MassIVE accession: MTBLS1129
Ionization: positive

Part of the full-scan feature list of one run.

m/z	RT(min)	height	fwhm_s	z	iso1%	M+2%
263.201	5.64	1.7e4	3	1	19	-
452.276	5.65	8.9e3	3	1	24	-
311.256	5.66	5.7e3	3	-	-	-
350.252	5.66	4.4e3	3	1	34	-
500.274	5.66	4.4e3	3	1	33	-
229.139	5.66	3.8e3	6	-	-	-
518.322	5.67	1.1e4	3	1	32	-
350.256	5.67	5.2e3	6	-	-	-
266.638	5.68	6.6e3	4	-	-	-
542.322	5.69	9.3e3	3	1	28	-
603.536	5.69	3.6e3	6	-	-	-
786.595	5.71	3.8e3	30	-	-	-
257.979	5.71	3.4e3	6	-	-	-
266.284	5.71	8.3e3	3	-	-	-
322.271	5.72	2.1e4	2	1	17	-
252.269	5.72	1.1e4	3	1	15	-
264.268	5.72	7.8e3	3	-	-	-
61.009	5.73	6.8e3	113	-	-	-
149.060	5.74	1.7e4	3	1	11	-
231.907	5.74	5.6e3	3	-	-	-
603.532	5.75	3.5e3	33	-	-	-
416.337	5.76	1.2e4	3	1	25	-
218.151	5.76	3.7e3	2	-	-	-
358.167	5.76	3.7e3	3	-	-	-
410.266	5.77	1.7e4	3	1	21	-
245.615	5.77	1.5e4	3	2	26	-
282.903	5.77	3.5e3	9	-	-	-
447.183	5.77	1.7e4	3	1	19	-
490.225	5.77	1.4e4	3	-	-	-
474.256	5.77	1.3e4	3	1	23	-
311.258	5.77	9.8e3	3	1	20	-
434.265	5.77	9.4e3	3	1	26	-
242.285	5.78	1.7e4	3	1	16	-
374.319	5.78	8.9e3	3	1	24	-
258.653	5.79	6.0e3	3	-	-	-
494.551	5.80	1.8e4	2	-	-	-
578.275	5.80	1.7e4	4	-	-	-
308.616	5.80	9.1e3	4	2	37	-
258.650	5.80	6.8e3	3	-	-	-
275.647	5.80	5.6e3	3	-	-	-
